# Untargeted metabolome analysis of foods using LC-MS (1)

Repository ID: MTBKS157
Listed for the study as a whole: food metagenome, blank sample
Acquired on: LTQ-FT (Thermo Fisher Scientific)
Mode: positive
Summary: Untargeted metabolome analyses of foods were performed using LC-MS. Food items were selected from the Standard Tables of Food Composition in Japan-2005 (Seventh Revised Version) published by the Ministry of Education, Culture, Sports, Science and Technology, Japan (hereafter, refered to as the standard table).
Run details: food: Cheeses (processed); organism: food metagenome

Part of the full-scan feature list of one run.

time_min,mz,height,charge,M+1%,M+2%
47.28,1207.656,1.5e6,2,109,-
47.30,1207.869,2.5e6,-,-,-
47.30,939.511,1.8e6,-,-,-
47.30,1207.585,1.6e6,-,-,-
47.33,994.718,2.0e6,-,-,-
47.35,632.858,5.8e6,2,67,-
47.35,1478.675,3.5e6,1,26,-
47.35,1479.302,2.2e6,-,-,-
47.35,910.878,2.0e6,-,-,-
47.38,1315.047,3.5e6,-,-,-
47.38,985.951,2.7e6,1,25,13
47.38,910.724,2.7e6,-,-,-
47.40,986.200,9.1e6,-,-,-
47.40,1075.855,8.2e6,-,-,-
47.40,1183.240,6.9e6,-,-,-
47.40,1478.802,4.3e6,1,11,-
47.40,1314.489,3.7e6,1,11,-
47.40,910.416,3.7e6,-,-,-
47.40,910.648,3.6e6,-,-,-
47.40,1314.381,2.6e6,1,34,-
47.40,910.261,2.5e6,-,-,-
47.40,1478.551,2.4e6,2,169,-
47.40,910.802,2.4e6,-,-,-
47.40,845.600,2.1e6,-,-,-
47.40,845.530,2.0e6,-,-,-
47.40,845.673,1.9e6,-,-,-
47.40,1075.403,1.8e6,1,76,-
47.40,910.955,1.6e6,-,-,-
47.42,806.407,8.7e7,1,44,8
47.42,986.284,9.2e6,-,-,-
47.42,1075.946,8.6e6,-,-,-
47.42,1183.439,6.6e6,-,-,-
47.42,1183.139,6.2e6,-,-,-
47.42,986.617,4.4e6,-,-,-
47.42,1314.823,4.3e6,-,-,-
47.42,1182.940,2.2e6,1,48,-
47.42,1183.840,2.2e6,-,-,-
47.42,845.387,2.2e6,-,-,-
47.42,845.745,1.9e6,-,-,-
47.45,1075.764,7.6e6,-,-,-
47.45,1076.037,6.4e6,-,-,-
47.45,986.117,6.1e6,3,131,-
47.45,1075.674,5.9e6,-,-,-
47.45,986.034,5.4e6,3,144,-
47.45,910.339,4.2e6,-,-,-
47.45,910.570,4.1e6,-,-,-
47.45,1183.640,3.7e6,-,-,-
47.45,1075.492,3.1e6,1,29,-
47.45,1479.177,2.6e6,-,-,-
47.45,845.458,2.2e6,-,-,-
47.45,1315.156,2.1e6,-,-,-
47.45,1076.309,2.0e6,-,-,-
47.45,1314.269,1.9e6,3,280,-
47.45,910.185,1.5e6,-,-,-
47.47,986.534,5.8e6,-,-,-
47.47,1076.128,5.2e6,-,-,-
47.47,910.493,5.1e6,-,-,-
47.47,1314.713,5.1e6,-,-,-
47.47,1075.583,4.2e6,1,18,-
47.47,1076.219,3.3e6,-,-,-
47.47,1183.039,3.1e6,2,214,-
47.50,1183.339,7.0e6,-,-,-
47.50,1183.740,2.7e6,-,-,-
47.60,1499.171,1.8e6,-,-,-
47.60,1498.967,1.8e6,-,-,-
47.60,1498.770,1.5e6,-,-,-
47.69,1156.611,2.0e6,1,62,-
47.69,661.873,1.8e6,2,72,-
47.72,970.026,1.5e6,-,-,-
47.72,1058.118,1.5e6,-,-,-
47.74,578.808,4.9e6,2,60,-
47.74,1124.544,2.9e6,3,129,-
47.74,937.288,1.7e6,-,-,-
47.77,992.599,3.5e6,-,-,-
47.77,992.540,2.9e6,-,-,-
47.77,1297.475,2.4e6,-,-,-
47.77,1205.224,2.3e6,-,-,-
47.77,1124.479,2.0e6,-,-,-
47.77,1297.401,2.0e6,-,-,-
47.77,1205.348,1.6e6,-,-,-
47.77,937.677,1.5e6,-,-,-
47.77,546.275,1.5e6,1,30,-
47.79,697.377,1.9e7,2,73,-
47.79,1204.941,4.2e6,-,-,-
47.79,992.481,4.0e6,-,-,-
47.79,1297.628,3.6e6,-,-,-
47.79,1205.154,3.3e6,-,-,-
47.79,1297.550,3.0e6,-,-,-
47.79,992.658,2.6e6,-,-,-
47.79,992.775,2.4e6,-,-,-
47.79,992.363,2.4e6,-,-,-
47.79,992.422,2.4e6,-,-,-
47.79,992.717,2.3e6,-,-,-
47.79,937.511,2.0e6,-,-,-
47.79,1297.783,2.0e6,-,-,-
47.79,1297.935,2.0e6,-,-,-
47.82,1054.449,4.5e6,-,-,-
47.82,1054.512,4.3e6,-,-,-
47.82,1124.610,3.3e6,3,104,-
47.82,1405.515,2.5e6,-,-,-
47.82,937.344,2.2e6,-,-,-
47.82,1054.824,2.1e6,-,-,-
47.82,1297.861,2.0e6,-,-,-
47.82,1125.079,1.9e6,-,-,-
47.82,1155.384,1.9e6,-,-,-
47.82,937.455,1.9e6,-,-,-
47.84,1124.745,4.9e6,-,-,-
47.84,1124.677,4.8e6,-,-,-
47.84,1124.811,4.3e6,1,12,-
47.84,1054.698,3.5e6,-,-,-
47.84,1204.870,2.4e6,-,-,-
47.84,1125.145,2.0e6,-,-,-
47.84,1405.932,1.7e6,-,-,-
47.84,1405.849,1.6e6,-,-,-
47.87,1054.636,4.6e6,-,-,-
47.87,1205.009,3.6e6,-,-,-
47.87,1205.082,3.3e6,-,-,-
47.87,1405.598,2.1e6,-,-,-
47.87,1204.795,2.0e6,2,102,-
47.87,1320.298,1.6e6,-,-,-
47.87,1054.887,1.5e6,-,-,-
47.89,1054.574,4.6e6,-,-,-
47.89,1054.325,2.9e6,-,-,-
47.89,1125.011,2.2e6,-,-,-
47.89,1054.261,2.0e6,2,126,-
47.89,1204.727,1.7e6,-,-,-
47.89,1155.511,1.5e6,-,-,-
47.92,937.398,2.4e6,-,-,-
47.92,937.621,1.8e6,-,-,-
47.95,1054.387,3.5e6,-,-,-
47.95,1053.453,1.9e6,-,-,-
47.95,991.543,1.7e6,-,-,-
47.95,992.834,1.6e6,-,-,-
47.95,991.425,1.6e6,-,-,-
48.03,941.037,1.5e7,2,116,-
48.03,627.694,2.1e6,3,100,-
48.03,1124.613,1.5e6,-,-,-
48.05,795.476,3.5e6,2,88,-
48.11,1350.887,7.4e6,1,8,-
48.11,1051.136,5.8e6,-,-,-
48.11,1351.458,3.0e6,-,-,-
48.11,1050.580,2.6e6,3,288,-
48.11,1350.458,1.8e6,-,-,-
48.11,860.111,1.6e6,-,-,-
48.13,1182.025,9.5e6,1,11,-
48.13,1351.172,6.0e6,-,-,-
48.13,1351.314,5.0e6,-,-,-
48.13,945.922,4.4e6,-,-,-
48.13,945.821,3.3e6,2,59,-
48.13,1050.691,2.9e6,3,228,-
48.13,945.721,2.8e6,2,118,-
48.16,1182.150,1.3e7,1,5,-
48.16,1182.274,1.2e7,-,-,-
48.16,1351.029,9.2e6,-,-,-
48.16,1350.744,6.8e6,1,17,-
48.16,1182.525,6.7e6,-,-,-
48.16,1050.802,6.6e6,-,-,-
48.16,1350.602,4.6e6,1,43,-
48.16,1181.776,3.5e6,1,82,-
48.19,1181.901,7.3e6,2,137,-
48.19,1182.650,5.1e6,-,-,-
48.19,946.021,4.6e6,-,-,-
48.19,946.122,3.1e6,-,-,-
48.19,945.620,1.6e6,-,-,-
48.24,897.912,9.8e6,-,-,-
48.24,897.712,9.7e6,1,8,-
48.24,898.113,6.8e6,-,-,-
48.24,1121.639,6.1e6,2,124,-
48.24,898.314,3.4e6,-,-,-
48.24,897.311,2.6e6,-,-,-
48.27,1121.889,8.8e6,2,70,-
48.27,897.511,8.4e6,1,19,-
48.27,1121.388,2.1e6,-,-,-
48.35,1051.928,1.1e7,-,-,-
48.35,1445.149,1.6e6,-,-,-
48.37,1156.819,1.9e7,-,-,-
48.37,1051.837,1.3e7,-,-,-
48.37,1445.522,1.2e7,2,96,-
48.37,1446.146,7.4e6,-,-,-
48.37,1445.398,6.9e6,2,175,-
48.37,1445.272,5.3e6,2,268,-
48.37,963.935,3.9e6,3,153,-
48.40,1156.919,1.9e7,-,-,-
48.40,1285.022,1.7e7,1,11,-
48.40,1445.646,1.5e7,1,9,-
48.40,1051.656,1.4e7,-,-,-
48.40,1051.747,1.3e7,-,-,-
48.40,1284.800,7.3e6,3,247,-
48.40,964.019,4.7e6,3,102,-
48.40,1285.910,2.8e6,-,-,-
48.40,890.017,2.8e6,-,-,-
48.40,890.250,2.5e6,-,-,-
48.40,890.402,2.1e6,-,-,-
48.43,1156.620,1.6e7,-,-,-
48.43,1156.519,1.3e7,2,138,-
48.43,1157.120,1.1e7,-,-,-
48.43,1284.911,1.0e7,3,166,-
48.43,1051.474,8.9e6,1,8,-
48.43,1052.020,8.4e6,-,-,-
48.43,1052.111,6.5e6,-,-,-
